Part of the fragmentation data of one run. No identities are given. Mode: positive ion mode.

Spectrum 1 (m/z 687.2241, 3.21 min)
# mz | RA
651.2123 | 2
669.2166 | 7
670.2178 | 6
671.2151 | 3
673.2100 | 2
687.2266 | 100

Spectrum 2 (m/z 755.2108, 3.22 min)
# mz | RA
687.2270 | 100
688.2303 | 38
689.2295 | 50
690.2309 | 16
691.2296 | 23
692.2347 | 7
693.2341 | 4
709.2077 | 4
710.2111 | 5
755.2172 | 16

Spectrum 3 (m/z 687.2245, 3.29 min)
# mz | RA
651.2047 | 1
669.2161 | 5
670.2173 | 3
671.2125 | 2
673.2129 | 1
687.2268 | 100

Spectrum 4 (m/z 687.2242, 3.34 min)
# mz | RA
669.2169 | 5
670.2194 | 2
671.2142 | 3
687.2269 | 100

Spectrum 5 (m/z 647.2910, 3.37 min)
# mz | RA
629.2866 | 2
647.2938 | 100

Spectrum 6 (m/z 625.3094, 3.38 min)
# mz | RA
481.2232 | 3
491.2448 | 6
508.2665 | 10
509.2727 | 3
525.2969 | 3
552.2540 | 3
553.2681 | 3
562.2812 | 5
579.3026 | 3
581.3205 | 5
589.2913 | 3
590.2775 | 3
607.3022 | 10
608.2940 | 3
622.0243 | 9
625.3119 | 100

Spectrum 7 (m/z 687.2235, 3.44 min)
# mz | RA
647.2926 | 4
669.2170 | 9
670.2190 | 3
671.2141 | 4
673.2120 | 4
687.2270 | 100

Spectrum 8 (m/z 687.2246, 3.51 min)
# mz | RA
651.2095 | 3
669.2147 | 5
670.2162 | 4
671.2153 | 3
672.2136 | 3
673.2137 | 3
687.2259 | 100

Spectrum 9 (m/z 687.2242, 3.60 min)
# mz | RA
641.2180 | 4
669.2155 | 8
670.2217 | 4
671.2114 | 3
687.2266 | 100

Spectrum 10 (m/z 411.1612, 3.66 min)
# mz | RA
191.0426 | 5
205.0600 | 4
217.0826 | 11
244.0681 | 13
245.0758 | 17
246.0810 | 5
263.0853 | 5
283.1032 | 6
367.1740 | 4
393.1522 | 100
394.1543 | 14
395.1566 | 4
411.1623 | 98

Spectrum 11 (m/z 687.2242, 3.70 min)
# mz | RA
411.1622 | 4
669.2159 | 7
670.2227 | 2
671.2165 | 3
687.2266 | 100

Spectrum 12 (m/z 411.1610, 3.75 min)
# mz | RA
191.0428 | 4
217.0822 | 12
244.0683 | 11
245.0760 | 14
246.0824 | 5
262.0782 | 4
263.0871 | 3
283.1035 | 6
393.1521 | 74
394.1560 | 22
395.1547 | 4
411.1621 | 100

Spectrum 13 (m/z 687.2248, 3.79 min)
# mz | RA
652.2066 | 2
669.2166 | 5
670.2161 | 5
671.2195 | 2
687.2266 | 100

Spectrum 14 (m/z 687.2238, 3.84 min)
# mz | RA
669.2176 | 8
670.2130 | 3
671.2170 | 4
673.2204 | 3
687.2265 | 100

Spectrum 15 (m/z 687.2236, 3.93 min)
# mz | RA
647.2887 | 2
651.2055 | 3
669.2180 | 6
670.2195 | 4
671.2233 | 4
687.2262 | 100

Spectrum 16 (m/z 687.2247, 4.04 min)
# mz | RA
652.1906 | 2
669.2158 | 6
670.2188 | 4
671.2211 | 4
673.2118 | 3
687.2263 | 100

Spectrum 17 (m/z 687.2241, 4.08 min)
# mz | RA
669.2169 | 8
671.2206 | 3
673.2166 | 2
687.2261 | 100

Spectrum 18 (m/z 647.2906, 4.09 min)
# mz | RA
645.2692 | 4
647.2938 | 100

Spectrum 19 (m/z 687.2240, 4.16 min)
# mz | RA
651.2077 | 2
669.2130 | 5
671.2147 | 2
687.2270 | 100

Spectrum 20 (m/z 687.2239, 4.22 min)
# mz | RA
651.2080 | 4
669.2173 | 8
670.2188 | 4
671.2164 | 2
673.2151 | 2
687.2267 | 100

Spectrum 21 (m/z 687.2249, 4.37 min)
# mz | RA
651.2125 | 2
652.2098 | 3
669.2169 | 6
670.2117 | 2
671.2170 | 3
672.2051 | 2
673.2224 | 2
687.2272 | 100

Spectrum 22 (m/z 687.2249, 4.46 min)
# mz | RA
635.1965 | 2
651.2070 | 2
654.1957 | 2
669.2185 | 5
670.2155 | 4
671.2158 | 4
673.2155 | 2
687.2271 | 100

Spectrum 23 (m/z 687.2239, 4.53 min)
# mz | RA
633.1953 | 2
653.2042 | 2
669.2178 | 4
670.2173 | 3
671.2177 | 4
673.2133 | 2
687.2266 | 100

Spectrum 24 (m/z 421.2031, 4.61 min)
# mz | RA
195.0763 | 5
196.0943 | 7
223.1056 | 12
239.0983 | 6
250.1173 | 6
305.1101 | 6
348.1549 | 4
360.1917 | 4
377.1920 | 14
378.1978 | 4
403.1941 | 11
406.1936 | 5
421.2050 | 100

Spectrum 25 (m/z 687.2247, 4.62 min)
# mz | RA
651.1979 | 1
669.2158 | 4
670.2074 | 3
671.2158 | 2
673.2203 | 3
687.2265 | 100

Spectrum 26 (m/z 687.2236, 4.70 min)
# mz | RA
651.2007 | 2
652.1912 | 1
669.2150 | 5
670.2164 | 2
671.2188 | 3
687.2266 | 100

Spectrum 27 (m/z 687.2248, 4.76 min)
# mz | RA
651.2026 | 2
669.2141 | 6
670.2148 | 3
671.2189 | 2
673.2171 | 3
687.2264 | 100

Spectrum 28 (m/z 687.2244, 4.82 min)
# mz | RA
651.2068 | 2
652.1953 | 2
653.2019 | 2
669.2162 | 5
670.2158 | 4
671.2113 | 4
673.2158 | 2
687.2270 | 100

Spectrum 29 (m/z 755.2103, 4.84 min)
# mz | RA
687.2262 | 100
688.2284 | 41
689.2287 | 42
690.2279 | 5
691.2297 | 16
692.2311 | 7
709.2086 | 3
710.2082 | 3
755.2111 | 8

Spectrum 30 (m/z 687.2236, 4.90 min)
# mz | RA
669.2139 | 7
670.2124 | 3
671.2144 | 4
674.2149 | 1
685.2098 | 1
687.2256 | 100

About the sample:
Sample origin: Streptomyces
MS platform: Bruker maXis ESI Quadrupole TOF
Extract: methanol, solid phase extraction
Medium: YPM agar
Material: agar culture extract
MassIVE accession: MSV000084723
